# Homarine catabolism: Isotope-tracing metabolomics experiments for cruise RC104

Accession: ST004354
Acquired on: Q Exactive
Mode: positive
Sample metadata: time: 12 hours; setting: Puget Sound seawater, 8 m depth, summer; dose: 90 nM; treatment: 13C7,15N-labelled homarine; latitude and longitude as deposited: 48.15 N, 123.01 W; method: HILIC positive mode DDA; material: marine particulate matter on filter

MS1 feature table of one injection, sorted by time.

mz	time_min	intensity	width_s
74.531	12.54	1.1e4	27
230.248	12.54	1.0e4	15
390.939	12.54	9.9e3	46
454.960	12.54	9.5e3	17
358.201	12.54	8.6e3	9
642.887	12.54	8.6e3	10
222.024	12.56	1.7e4	18
74.033	12.56	9.1e3	13
280.002	12.56	8.6e3	10
240.142	12.56	8.6e3	17
269.974	12.56	8.4e3	14
289.000	12.56	7.0e3	11
115.059	12.59	2.0e4	35
647.883	12.59	1.3e4	120
178.082	12.59	1.1e4	201
150.027	12.59	8.3e3	15
128.954	12.59	7.3e3	36
65.027	12.59	6.9e3	14
123.031	12.61	2.6e4	11
201.001	12.61	1.1e4	167
525.893	12.61	8.9e3	30
245.968	12.61	8.8e3	10
648.885	12.64	1.1e4	59
133.063	12.64	9.0e3	44
265.080	12.66	2.0e4	24
246.156	12.66	8.7e3	8
228.019	12.66	8.6e3	10
241.022	12.66	7.3e3	31
275.091	12.66	7.2e3	23
226.180	12.66	7.0e3	13
153.051	12.66	6.9e3	10
138.055	12.66	6.7e3	13
95.050	12.68	2.9e4	27
215.088	12.68	1.4e4	27
89.071	12.68	1.2e4	75
384.402	12.68	1.1e4	147
222.057	12.68	1.0e4	115
294.979	12.68	8.8e3	59
142.123	12.68	8.8e3	35
669.865	12.68	8.7e3	18
82.053	12.68	8.6e3	15
141.022	12.68	8.1e3	40
97.001	12.68	7.3e3	20
426.948	12.68	6.7e3	20
139.988	12.68	6.6e3	17
237.001	12.70	1.5e4	45
649.881	12.70	9.6e3	62
315.003	12.70	7.1e3	17
142.048	12.73	2.1e4	20
261.143	12.73	8.2e3	30
180.109	12.73	8.0e3	27
60.067	12.73	7.9e3	13
304.248	12.73	7.7e3	32
124.004	12.75	2.8e4	191
254.999	12.75	1.5e4	104
68.050	12.75	1.5e4	14
131.082	12.75	1.0e4	14
101.079	12.75	8.5e3	21
134.096	12.75	8.0e3	36
200.045	12.75	7.1e3	21
626.909	12.75	7.0e3	13
95.050	12.77	3.2e4	9
115.060	12.77	1.3e4	18
243.016	12.77	7.9e3	27
197.041	12.80	1.3e4	21
684.255	12.80	1.2e4	27
416.978	12.80	1.2e4	30
115.095	12.80	9.2e3	18
140.082	12.80	8.1e3	14
309.953	12.80	7.1e3	20
215.088	12.82	1.6e4	32
126.035	12.82	1.5e4	34
99.041	12.82	1.3e4	36
396.394	12.82	1.3e4	105
123.066	12.82	1.1e4	75
88.040	12.82	1.0e4	27
512.895	12.82	9.5e3	23
261.946	12.82	9.5e3	101
238.067	12.82	8.9e3	25
193.133	12.82	7.6e3	32
125.047	12.85	1.1e4	67
544.937	12.85	1.1e4	67
313.143	12.85	9.7e3	58
492.323	12.85	6.9e3	12
232.984	12.87	2.5e4	160
186.036	12.87	1.2e4	32
173.021	12.87	9.3e3	29
240.985	12.87	8.8e3	95
375.116	12.87	7.7e3	39
280.002	12.87	7.5e3	67
123.394	12.89	1.6e4	36
236.074	12.89	1.0e4	105
301.952	12.89	9.3e3	45
123.112	12.89	8.6e3	71
138.058	12.89	8.0e3	17
374.962	12.89	7.9e3	28
434.186	12.92	2.7e4	14
167.043	12.92	1.2e4	104
130.134	12.92	9.9e3	39
253.952	12.92	9.0e3	30
846.307	12.92	7.2e3	18
286.985	12.92	7.0e3	33
112.087	12.92	6.7e3	8
142.048	12.94	1.5e4	22
329.964	12.94	1.0e4	99
325.043	12.94	8.7e3	24
358.201	12.94	7.6e3	16
210.058	12.97	7.7e3	24
289.958	12.97	7.1e3	11
132.102	12.99	3.0e4	6
138.055	12.99	1.7e4	6
123.394	12.99	1.5e4	11
214.107	12.99	1.5e4	14
97.040	12.99	1.1e4	160
131.082	12.99	1.0e4	57
117.102	12.99	7.5e3	10
170.012	13.01	1.4e4	22
663.861	13.01	8.8e3	48
277.139	13.04	2.1e4	18
98.985	13.04	1.8e4	31
112.051	13.04	8.0e3	21
109.076	13.04	6.9e3	21
200.045	13.04	6.6e3	15
499.951	13.06	9.3e3	10
95.050	13.08	3.3e4	29
123.049	13.08	3.1e4	12
240.142	13.08	8.7e3	6
138.969	13.08	8.2e3	34
97.085	13.08	7.9e3	25
147.008	13.08	7.8e3	82
114.105	13.10	1.2e4	277
183.078	13.10	9.7e3	91
524.896	13.10	8.9e3	59
62.982	13.10	8.0e3	22
338.090	13.10	7.7e3	13
115.060	13.13	1.6e4	15
123.066	13.13	1.0e4	59
101.035	13.13	9.9e3	21
536.165	13.13	7.2e3	37
329.279	13.13	7.0e3	11
512.895	13.15	8.0e3	21
330.975	13.15	7.2e3	14
107.061	13.15	6.9e3	50
525.893	13.15	6.7e3	5
99.092	13.15	6.5e3	5
309.954	13.17	8.6e3	21
102.536	13.19	2.2e4	11
543.941	13.19	1.1e4	62
133.063	13.19	7.9e3	22
115.095	13.19	7.6e3	24
247.960	13.22	2.1e4	95
319.161	13.22	1.3e4	19
426.948	13.22	6.8e3	28
165.147	13.24	1.1e4	109
354.977	13.24	8.4e3	63
128.954	13.24	7.8e3	12
123.055	13.24	7.6e3	15
382.958	13.24	7.0e3	21
315.003	13.26	8.3e3	34
297.141	13.26	7.8e3	12
117.066	13.26	7.4e3	10
128.118	13.26	6.8e3	20
135.047	13.26	6.6e3	14
347.167	13.29	1.9e4	19
187.126	13.29	8.7e3	14
286.985	13.29	8.5e3	10
225.984	13.29	7.8e3	87
229.199	13.29	6.7e3	11
162.929	13.29	6.5e3	24
229.950	13.31	1.2e4	30
454.960	13.31	8.4e3	59
128.071	13.31	7.9e3	13
315.998	13.31	6.7e3	17
101.985	13.34	3.2e4	188
142.048	13.34	1.8e4	31
498.950	13.34	1.4e4	122
130.050	13.34	9.6e3	15
335.073	13.34	8.5e3	15
142.026	13.34	8.5e3	16
77.039	13.34	6.7e3	20
99.988	13.36	1.1e4	53
196.975	13.36	8.4e3	16
179.162	13.36	7.8e3	17
164.106	13.36	6.5e3	74
415.981	13.38	1.2e4	14
114.956	13.38	1.1e4	13
175.123	13.38	9.7e3	53
283.125	13.38	9.2e3	13
340.267	13.40	2.0e4	69
76.076	13.40	1.4e4	81
305.145	13.40	1.3e4	21
91.543	13.40	9.5e3	8
130.134	13.40	8.0e3	14
627.910	13.40	7.0e3	14
61.048	13.43	8.6e3	31
73.078	13.43	7.6e3	18
96.045	13.43	7.6e3	28
229.199	13.43	7.5e3	18
453.974	13.45	1.4e4	118
254.965	13.45	1.1e4	31
269.974	13.45	8.7e3	74
141.022	13.45	8.4e3	28
136.971	13.45	8.1e3	10
165.030	13.45	7.5e3	28
183.032	13.48	1.2e4	56
304.161	13.48	9.5e3	14
163.075	13.48	7.7e3	11
412.947	13.50	1.9e4	64
123.394	13.50	1.3e4	31
382.958	13.50	8.9e3	10
164.612	13.50	8.9e3	39
209.052	13.50	8.7e3	53
135.047	13.50	8.5e3	15
642.887	13.50	8.0e3	66
295.978	13.50	6.5e3	11
517.891	13.52	1.5e4	53
128.954	13.52	1.1e4	59
253.952	13.52	1.0e4	60
163.524	13.52	8.9e3	29
286.985	13.52	8.1e3	14
663.861	13.52	8.1e3	64
522.203	13.52	7.7e3	21
198.128	13.52	7.5e3	49
256.975	13.52	6.9e3	31
95.050	13.55	3.1e4	10
499.951	13.55	7.8e3	28
123.007	13.57	2.3e4	189
86.097	13.57	1.4e4	134
319.115	13.57	9.9e3	13
101.028	13.57	9.0e3	28
182.034	13.59	1.3e4	20
186.036	13.59	1.0e4	60
409.984	13.59	9.9e3	82
358.201	13.59	9.6e3	28
242.996	13.59	8.6e3	52
104.908	13.59	7.9e3	16
241.999	13.59	7.7e3	30
501.913	13.62	2.0e4	115
123.394	13.62	1.3e4	21
223.050	13.62	1.1e4	75
525.893	13.62	1.0e4	31
104.037	13.62	9.1e3	94
63.064	13.62	8.2e3	20
112.087	13.62	7.8e3	24
233.980	13.64	2.8e4	123
301.952	13.64	9.3e3	39
129.102	13.64	8.0e3	20
132.966	13.64	6.8e3	18
414.980	13.66	2.2e4	112
181.163	13.66	6.7e3	38
312.016	13.66	6.7e3	13
311.966	13.69	1.2e4	91
524.896	13.69	9.7e3	47
133.063	13.69	8.7e3	53
390.939	13.69	8.2e3	38
309.954	13.69	7.4e3	20
315.998	13.69	7.3e3	20
88.089	13.69	7.1e3	11
143.066	13.69	7.0e3	14
283.954	13.71	7.3e3	11
240.014	13.71	6.7e3	32
224.036	13.73	2.0e4	177
374.962	13.73	9.1e3	39
669.865	13.73	8.8e3	38
112.051	13.73	8.4e3	44
162.929	13.73	7.9e3	46
294.979	13.73	7.7e3	49
558.917	13.76	1.4e4	52
315.004	13.76	1.1e4	40
170.027	13.76	8.4e3	39
324.968	13.76	7.4e3	18
303.959	13.78	1.2e4	38
111.541	13.78	8.5e3	13
150.027	13.78	7.8e3	14
330.975	13.78	7.7e3	28
345.941	13.81	1.3e4	39
308.990	13.81	9.7e3	78
163.525	13.81	6.6e3	15
215.089	13.83	2.5e4	45
74.531	13.83	1.3e4	34
273.126	13.83	1.2e4	91
304.993	13.83	9.7e3	45
324.217	13.83	7.3e3	31
123.055	13.83	7.1e3	53
307.956	13.85	1.5e4	85
523.895	13.85	1.4e4	91
91.543	13.85	9.2e3	28
184.037	13.85	9.2e3	32
243.207	13.85	7.7e3	21
158.096	13.85	6.7e3	25
222.952	13.85	6.7e3	10
212.986	13.87	2.8e4	159
181.048	13.87	2.6e4	199
261.143	13.90	1.4e4	36
255.962	13.90	1.1e4	79
434.929	13.90	1.1e4	82
268.977	13.90	8.7e3	13
184.032	13.90	6.8e3	20
358.201	13.90	6.6e3	11
334.089	13.92	1.7e4	62
418.952	13.92	1.2e4	117
134.096	13.92	6.8e3	43
154.948	13.94	1.6e4	53
502.915	13.94	1.3e4	18
392.287	13.94	1.0e4	43
99.971	13.94	9.3e3	34
229.199	13.94	8.2e3	17
206.934	13.94	7.7e3	31
512.895	13.97	9.2e3	49
160.023	13.97	8.3e3	29
219.989	13.99	1.7e4	49
344.955	13.99	1.0e4	91
470.938	13.99	8.0e3	38
101.035	13.99	6.7e3	25
226.024	13.99	6.5e3	42
101.025	14.02	3.6e4	134
162.984	14.02	9.3e3	19
74.033	14.02	8.1e3	35
178.123	14.02	6.6e3	18
239.985	14.04	3.5e4	118
223.986	14.04	2.5e4	189
96.958	14.04	2.4e4	101
320.109	14.04	1.8e4	59
212.938	14.04	1.3e4	70
159.016	14.04	1.1e4	43
500.948	14.04	1.0e4	17
648.885	14.04	8.4e3	35
226.180	14.04	7.7e3	45
176.025	14.04	7.1e3	14
167.013	14.04	6.9e3	33
157.979	14.06	2.7e4	129
267.976	14.06	2.5e4	126
130.933	14.06	1.9e4	113
182.034	14.06	1.8e4	22
368.957	14.06	1.2e4	33
180.997	14.06	8.8e3	19
138.969	14.06	8.6e3	32
196.975	14.06	8.3e3	19
355.368	14.06	8.3e3	7
153.051	14.06	8.2e3	22
353.981	14.06	7.5e3	23
200.045	14.06	6.5e3	18
171.959	14.08	3.9e4	148
260.151	14.08	2.6e4	67
496.917	14.08	2.3e4	118
142.048	14.08	1.4e4	17
123.066	14.08	9.0e3	24
217.107	14.08	8.8e3	85
649.881	14.08	8.3e3	25
120.972	14.11	3.0e4	115
346.950	14.11	1.5e4	21
454.960	14.11	8.0e3	22
358.201	14.11	6.9e3	8
173.992	14.13	2.8e4	116
143.040	14.13	1.5e4	50
114.956	14.13	1.4e4	28
236.953	14.13	1.1e4	112
65.027	14.13	7.7e3	17
300.965	14.13	7.6e3	21
256.975	14.13	6.8e3	33
141.014	14.15	2.2e4	147
498.915	14.15	1.2e4	22
183.035	14.15	1.1e4	32
497.918	14.15	1.1e4	94
74.531	14.15	1.0e4	28
186.944	14.15	9.0e3	84
95.086	14.15	8.1e3	120
165.030	14.17	9.5e3	7
290.269	14.17	9.5e3	49
415.981	14.17	8.5e3	11
436.342	14.17	8.0e3	48
117.066	14.17	7.8e3	9
230.248	14.17	7.6e3	25
175.123	14.17	7.2e3	26
179.997	14.20	2.4e4	120
239.964	14.20	2.0e4	102
145.934	14.20	9.5e3	149
384.403	14.20	8.6e3	43
168.025	14.20	7.5e3	28
375.116	14.20	7.3e3	12
169.047	14.20	6.5e3	26
232.984	14.22	2.6e4	29
142.048	14.22	1.2e4	5
394.006	14.22	9.2e3	10
259.008	14.22	9.0e3	8
104.049	14.22	8.7e3	13
112.087	14.22	8.2e3	26
309.954	14.22	7.5e3	14
216.005	14.22	6.8e3	29
220.919	14.24	1.1e4	39
503.911	14.24	1.0e4	28
224.987	14.24	9.7e3	49
642.886	14.24	9.5e3	13
167.043	14.24	9.3e3	17
543.941	14.24	8.1e3	7
499.951	14.24	7.5e3	19
104.908	14.24	6.9e3	33
308.957	14.24	6.7e3	16
253.965	14.26	3.2e4	109
190.956	14.26	2.3e4	52
